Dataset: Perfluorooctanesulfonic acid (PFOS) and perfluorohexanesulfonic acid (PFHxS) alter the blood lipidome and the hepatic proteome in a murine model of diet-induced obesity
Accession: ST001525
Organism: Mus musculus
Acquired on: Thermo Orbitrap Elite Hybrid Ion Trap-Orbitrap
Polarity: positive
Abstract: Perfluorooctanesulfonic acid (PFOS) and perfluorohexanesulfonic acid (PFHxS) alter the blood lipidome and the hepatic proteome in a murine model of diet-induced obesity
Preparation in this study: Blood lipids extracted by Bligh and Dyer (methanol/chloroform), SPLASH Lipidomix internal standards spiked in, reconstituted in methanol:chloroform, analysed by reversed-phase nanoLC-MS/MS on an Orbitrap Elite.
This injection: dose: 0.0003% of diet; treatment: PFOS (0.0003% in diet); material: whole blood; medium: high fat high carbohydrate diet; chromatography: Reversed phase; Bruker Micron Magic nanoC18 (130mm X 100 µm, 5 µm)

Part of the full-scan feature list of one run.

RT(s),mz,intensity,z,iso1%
34,441.104,3.2e5,-,-
34,607.116,3.2e5,-,-
34,517.102,2.3e5,-,-
37,487.092,8.6e6,1,27
37,869.221,2.6e6,1,73
37,713.106,9.3e5,1,63
37,681.134,6.5e5,1,48
37,789.104,3.9e5,1,65
37,757.132,3.8e5,-,-
37,653.104,3.5e5,-,-
37,534.970,3.1e5,-,-
41,758.221,4.0e6,1,61
41,387.193,1.9e6,-,-
41,455.120,9.5e5,-,-
41,617.118,6.4e5,1,52
45,839.174,9.2e6,1,68
45,763.176,4.8e6,1,53
45,842.172,2.6e6,-,-
45,725.163,1.7e6,1,63
45,577.105,8.1e5,-,-
45,621.113,5.0e5,-,-
45,547.058,4.2e5,-,-
45,623.092,3.9e5,-,-
45,728.161,3.7e5,-,-
45,591.121,3.6e5,-,-
45,698.111,2.5e5,-,-
49,411.094,2.3e8,1,35
49,429.089,6.0e7,1,31
49,783.166,1.5e7,1,64
49,741.195,7.2e6,1,62
49,1040.267,6.9e6,-,-
49,359.028,6.3e6,1,20
49,389.112,2.2e6,1,22
49,432.084,1.9e6,-,-
49,415.087,1.9e6,-,-
49,563.074,1.8e6,-,-
49,931.203,1.8e6,1,81
49,605.136,1.3e6,1,38
49,417.040,1.2e6,-,-
49,437.236,9.1e5,-,-
49,393.209,8.7e5,-,-
49,481.262,8.6e5,-,-
49,1043.264,7.9e5,-,-
49,396.068,7.7e5,-,-
49,695.132,7.5e5,1,53
49,1023.236,6.7e5,1,55
49,778.211,4.8e5,-,-
49,447.123,4.3e5,-,-
49,565.053,4.0e5,-,-
49,657.366,2.9e5,-,-
49,471.097,2.1e5,-,-
51,637.108,2.2e6,1,43
51,357.073,1.6e6,-,-
51,395.120,1.0e6,-,-
51,399.005,7.5e5,-,-
51,419.030,7.4e5,-,-
51,580.105,5.4e5,-,-
51,863.122,4.2e5,-,-
51,477.001,4.2e5,-,-
51,433.204,3.8e5,-,-
51,1136.248,3.3e5,-,-
51,695.150,3.3e5,-,-
51,727.122,3.2e5,-,-
51,551.019,3.1e5,-,-
51,619.152,2.9e5,-,-
53,787.125,9.4e5,1,69
53,547.094,7.1e5,1,46
53,1022.238,6.4e5,-,-
53,433.047,5.7e5,-,-
53,526.095,5.5e5,-,-
53,357.013,4.4e5,-,-
53,652.124,4.1e5,-,-
53,711.111,3.9e5,-,-
53,831.151,3.7e5,-,-
53,654.338,3.2e5,-,-
53,449.096,3.0e5,-,-
53,460.952,2.8e5,-,-
56,503.108,2.1e8,1,49
56,519.139,1.9e8,1,51
56,541.121,1.7e8,1,50
56,415.037,5.7e7,1,27
56,425.109,2.9e7,1,18
56,561.111,1.9e7,1,32
56,507.100,4.1e6,1,23
56,523.132,3.7e6,1,25
56,540.158,2.1e6,-,-
56,565.282,1.3e6,1,31
56,755.153,8.9e5,1,53
56,491.052,8.8e5,-,-
56,445.084,8.6e5,-,-
56,358.992,7.9e5,-,-
56,727.161,6.5e5,-,-
56,697.111,4.4e5,-,-
56,918.170,4.2e5,-,-
60,536.166,1.0e8,1,50
60,545.113,3.8e6,1,25
60,501.108,3.1e6,1,30
60,431.068,2.3e6,1,34
60,915.172,1.1e6,1,69
60,564.073,7.6e5,-,-
